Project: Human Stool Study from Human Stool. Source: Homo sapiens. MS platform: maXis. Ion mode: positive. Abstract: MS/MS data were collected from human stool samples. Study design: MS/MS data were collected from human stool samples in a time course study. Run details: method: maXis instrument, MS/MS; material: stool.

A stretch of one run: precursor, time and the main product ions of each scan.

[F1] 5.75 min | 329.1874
m/e | rel_int (%)
329.1871 | 100
157.0692 | 12
148.0755 | 11
239.1145 | 11
143.0866 | 10
108.0834 | 9
209.0854 | 8
175.1107 | 8
327.2246 | 8
122.0969 | 7
157.1059 | 7
170.1097 | 7
105.0756 | 6
131.0552 | 6

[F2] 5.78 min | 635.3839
m/e | rel_int (%)
329.1859 | 100
330.1888 | 37
180.1016 | 36
301.1584 | 16
146.0631 | 16
512.2376 | 14
344.1742 | 13
299.1422 | 13
166.0863 | 13
347.1617 | 13
269.1312 | 11
311.1385 | 11
267.1445 | 10
189.0554 | 10

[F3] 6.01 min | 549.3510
m/e | rel_int (%)
300.1868 | 100
299.1790 | 52
549.3513 | 40
301.1917 | 30
424.2650 | 24
425.2716 | 23
426.2790 | 16
302.1949 | 5
427.2812 | 5

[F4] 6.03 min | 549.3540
m/e | rel_int (%)
300.1884 | 100
299.1801 | 57
549.3524 | 29
301.1908 | 26
425.2716 | 19
424.2650 | 13
426.2768 | 7

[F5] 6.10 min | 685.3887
m/e | rel_int (%)
268.1197 | 100
250.1093 | 33
393.2081 | 29
333.1856 | 26
269.1234 | 19
375.1948 | 17
232.0996 | 15
210.1137 | 13
357.1865 | 12
180.1045 | 10
293.1855 | 10
335.2020 | 10
166.0862 | 9
470.2700 | 8

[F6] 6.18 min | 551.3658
m/e | rel_int (%)
300.1849 | 100
301.1921 | 66
426.2801 | 59
299.1782 | 51
551.3619 | 32
549.3511 | 30
424.2642 | 24
425.2741 | 18
302.1988 | 17
427.2786 | 14
180.1018 | 11
285.1593 | 7
126.0945 | 7
181.1025 | 7

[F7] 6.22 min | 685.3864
m/e | rel_int (%)
266.1043 | 100
268.1202 | 80
303.1735 | 46
194.1192 | 37
250.1085 | 30
232.0982 | 27
631.3548 | 27
319.2034 | 25
333.1844 | 25
180.1008 | 25
267.1086 | 25
204.1025 | 24
293.1884 | 24
391.1880 | 24

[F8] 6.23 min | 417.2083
m/e | rel_int (%)
302.1448 | 100
292.1194 | 70
123.0569 | 41
132.0117 | 37
259.1047 | 22
303.1508 | 21
135.1200 | 19
256.1380 | 19
293.1217 | 17
124.0392 | 16
198.1532 | 15
232.1003 | 15
168.0997 | 13
303.2196 | 12

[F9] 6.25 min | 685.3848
m/e | rel_int (%)
268.1212 | 100
266.1052 | 92
194.1188 | 62
232.0981 | 56
303.1715 | 52
250.1084 | 49
204.1027 | 49
180.1030 | 43
293.1873 | 33
267.1090 | 33
220.0974 | 29
631.3551 | 29
269.1211 | 28
319.2057 | 27

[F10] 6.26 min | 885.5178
m/e | rel_int (%)
885.5223 | 100
343.1732 | 15
760.4372 | 13
883.5076 | 13
468.2574 | 8
180.1020 | 7
591.3246 | 6
635.3422 | 6
593.3447 | 6
344.1719 | 6
155.0726 | 5
761.4265 | 5
595.3525 | 4
469.2529 | 4

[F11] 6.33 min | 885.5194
m/e | rel_int (%)
885.5170 | 100
468.2520 | 31
760.4319 | 22
593.3342 | 15
343.1666 | 15
883.4974 | 14
761.4374 | 10
469.2533 | 9
155.0710 | 9
466.2402 | 6
633.3442 | 6
594.3465 | 5
316.2037 | 5
456.2467 | 5

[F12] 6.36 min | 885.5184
m/e | rel_int (%)
885.5215 | 100
468.2564 | 50
593.3408 | 39
343.1671 | 35
760.4334 | 31
883.5018 | 18
761.4385 | 18
591.3303 | 12
594.3459 | 12
155.0722 | 11
581.3397 | 11
467.2393 | 11
180.1029 | 10
469.2552 | 9
